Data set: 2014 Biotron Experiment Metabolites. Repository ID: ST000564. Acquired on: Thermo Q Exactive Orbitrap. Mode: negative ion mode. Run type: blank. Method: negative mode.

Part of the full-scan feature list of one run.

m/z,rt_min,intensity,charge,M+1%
426.9235,16.04,2.2e4,-,-
142.9960,16.04,6.6e4,-,-
113.0108,16.04,1.9e4,-,-
742.5375,16.05,2.0e4,-,-
588.8963,16.05,1.9e4,-,-
96.9692,16.06,1.4e5,-,-
925.6628,16.06,1.5e4,-,-
892.5463,16.06,1.5e4,-,-
100.9607,16.07,9.4e4,-,-
144.9771,16.07,8.5e4,-,-
112.9600,16.07,2.0e4,-,-
271.2276,16.09,2.5e4,-,-
394.8906,16.09,1.5e4,-,-
854.5921,16.10,1.5e4,-,-
111.0069,16.12,6.4e4,-,-
816.5318,16.12,2.9e4,-,-
126.0309,16.12,1.7e4,-,-
112.9605,16.12,1.6e4,-,-
833.6069,16.13,1.4e5,-,-
856.6069,16.13,7.4e4,-,-
924.5955,16.13,1.8e4,-,-
182.0459,16.13,1.6e4,-,-
118.9925,16.13,4.2e4,-,-
160.9352,16.13,1.9e4,-,-
810.5218,16.13,1.8e4,-,-
861.6399,16.13,1.5e4,-,-
962.5381,16.14,5.7e4,-,-
457.1833,16.14,3.1e4,-,-
901.5939,16.15,2.5e4,1,16
617.0292,16.15,2.1e4,-,-
791.5996,16.16,2.0e4,-,-
619.0256,16.16,2.0e4,-,-
857.6107,16.16,4.6e4,-,-
113.0105,16.17,1.8e4,-,-
100.9607,16.17,9.0e4,-,-
813.4907,16.17,5.2e4,-,-
809.5170,16.17,3.4e4,-,-
429.3036,16.18,2.5e4,-,-
145.9235,16.19,2.0e4,-,-
112.9596,16.19,2.0e4,-,-
141.0306,16.19,1.6e4,-,-
111.0069,16.19,6.2e4,-,-
194.9239,16.20,1.6e4,-,-
884.5198,16.21,1.6e4,-,-
227.0773,16.21,1.6e4,-,-
790.5974,16.22,4.0e4,-,-
899.5811,16.22,1.4e5,-,-
100.9607,16.22,9.3e4,-,-
966.5644,16.22,8.4e4,1,60
329.2329,16.22,1.6e4,-,-
142.9960,16.23,6.5e4,-,-
112.9725,16.23,5.3e4,-,-
113.0109,16.23,1.7e4,-,-
834.6110,16.23,4.7e4,-,-
253.2169,16.23,1.8e4,-,-
926.6103,16.23,1.7e4,1,27
829.5765,16.25,9.2e4,-,-
98.9065,16.25,1.5e4,-,-
145.0870,16.26,1.5e4,-,-
93.0075,16.28,7.9e4,-,-
112.9599,16.28,1.8e4,-,-
111.0069,16.29,5.9e4,-,-
968.5767,16.29,2.4e4,-,-
333.2563,16.29,1.6e4,-,-
104.9537,16.30,8.1e4,-,-
100.9607,16.31,1.0e5,-,-
900.5881,16.33,6.7e4,-,-
806.5837,16.33,2.0e4,-,-
112.9598,16.33,1.7e4,-,-
142.0507,16.34,2.0e4,-,-
896.5559,16.35,4.5e4,-,-
132.0566,16.36,2.4e4,-,-
859.6859,16.36,2.3e4,-,-
107.0361,16.36,1.8e4,-,-
175.0622,16.36,1.8e4,-,-
148.0516,16.36,1.6e4,-,-
122.0359,16.36,1.6e4,-,-
121.0519,16.36,1.5e4,-,-
601.1690,16.38,2.0e4,1,43
619.0258,16.38,1.5e4,-,-
778.5600,16.39,2.1e4,-,-
818.5920,16.39,1.9e4,-,-
182.0458,16.41,1.6e4,-,-
860.5366,16.41,1.5e4,-,-
845.6122,16.42,3.1e4,-,-
91.0043,16.42,1.0e5,-,-
279.2329,16.42,1.9e4,-,-
239.0597,16.44,2.5e4,-,-
588.8965,16.44,2.4e4,-,-
165.0408,16.44,1.7e4,-,-
112.9723,16.45,5.4e4,-,-
313.0784,16.49,1.7e4,-,-
260.9160,16.49,1.6e4,-,-
843.6379,16.49,1.6e4,-,-
407.2027,16.50,8.2e4,-,-
113.0172,16.50,3.4e4,-,-
91.0260,16.50,2.0e4,-,-
113.0110,16.51,1.9e4,-,-
770.5642,16.51,1.8e4,-,-
100.9607,16.51,9.9e4,-,-
111.0069,16.52,6.1e4,-,-
112.9726,16.52,4.8e4,-,-
408.2063,16.52,2.3e4,-,-
242.9435,16.53,1.7e4,-,-
624.9738,16.54,2.4e4,-,-
537.1753,16.54,1.7e4,-,-
538.1265,16.55,7.6e4,-,-
299.2590,16.55,2.0e4,-,-
816.6158,16.56,3.8e4,1,51
626.9715,16.56,2.4e4,-,-
328.9034,16.56,1.9e4,-,-
100.9607,16.57,1.0e5,-,-
90.9799,16.57,2.2e4,-,-
628.9683,16.57,1.7e4,-,-
100.9333,16.58,7.3e4,-,-
158.0458,16.58,1.6e4,-,-
744.9540,16.58,2.8e4,-,-
93.0075,16.59,6.7e4,-,-
855.5640,16.59,4.1e4,-,-
789.5849,16.59,3.4e4,-,-
99.9254,16.59,1.5e4,-,-
740.5640,16.60,4.1e4,1,49
201.0406,16.60,2.9e4,-,-
753.0702,16.60,1.5e4,-,-
872.5575,16.61,3.6e4,-,-
92.0249,16.61,1.6e4,-,-
854.5619,16.61,8.5e4,-,-
187.0975,16.61,2.0e4,-,-
788.5821,16.62,1.0e5,-,-
964.5433,16.62,1.6e4,-,-
776.5451,16.63,3.3e4,-,-
104.9537,16.64,9.2e4,-,-
144.9771,16.64,8.4e4,-,-
246.0983,16.64,2.5e4,-,-
112.9598,16.64,2.1e4,-,-
922.5500,16.64,1.9e4,-,-
777.5476,16.64,1.7e4,-,-
856.5682,16.65,2.1e4,-,-
223.0457,16.65,1.7e4,-,-
100.9607,16.66,1.1e5,-,-
763.4530,16.67,1.7e4,-,-
871.5524,16.67,9.3e4,-,-
113.0113,16.67,2.0e4,-,-
539.1285,16.68,3.0e4,-,-
744.4910,16.68,2.7e4,-,-
795.5273,16.68,1.8e4,-,-
842.6348,16.69,3.6e4,-,-
793.5357,16.70,1.6e4,-,-
938.5370,16.70,5.9e4,-,-
498.2151,16.70,1.8e4,-,-
928.3788,16.70,1.8e4,-,-
695.4648,16.71,1.1e5,-,-
112.9532,16.71,3.6e4,-,-
805.5772,16.71,6.0e4,-,-
461.3768,16.73,2.0e4,-,-
115.0034,16.73,1.9e4,-,-
486.3976,16.73,8.1e4,-,-
844.6073,16.73,5.4e4,-,-
153.0191,16.73,1.6e4,-,-
743.4855,16.74,5.6e4,-,-
825.5477,16.74,2.6e4,-,-
111.0068,16.74,7.3e4,-,-
859.6264,16.74,4.9e4,-,-
83.0357,16.74,4.1e4,-,-
119.9469,16.74,2.0e4,-,-
142.9959,16.75,7.3e4,-,-
820.5629,16.75,3.9e4,-,-
113.0176,16.75,3.9e4,-,-
676.0940,16.75,1.5e4,-,-
171.9470,16.75,1.9e4,-,-
98.9553,16.76,9.0e4,-,-
172.9575,16.77,4.0e4,-,-
537.1752,16.77,2.0e4,-,-
407.0410,16.77,7.3e4,-,-
675.0918,16.77,3.5e4,-,-
138.8601,16.77,1.6e4,-,-
100.9607,16.78,1.1e5,-,-
503.2027,16.78,3.3e4,1,35
824.5432,16.78,4.9e4,-,-
184.9841,16.78,2.2e4,-,-
394.8903,16.78,1.7e4,-,-
385.9389,16.78,1.6e4,-,-
144.9771,16.79,1.1e5,-,-
98.9716,16.79,6.1e4,-,-
927.3808,16.79,3.8e4,-,-
142.0507,16.79,2.1e4,-,-
264.0723,16.80,4.6e4,-,-
475.2082,16.80,3.5e4,-,-
154.0622,16.80,1.9e4,-,-
100.9607,16.80,1.3e5,-,-
925.3760,16.80,1.2e5,-,-
75.0080,16.80,5.7e4,-,-
893.4042,16.80,3.0e4,-,-
500.2144,16.80,2.4e4,-,-
139.0035,16.80,2.1e4,-,-
194.9883,16.81,1.1e5,-,-
180.9892,16.81,2.4e4,-,-
218.9634,16.81,2.3e4,-,-
280.9828,16.81,2.0e4,-,-
146.9659,16.81,1.8e4,-,-
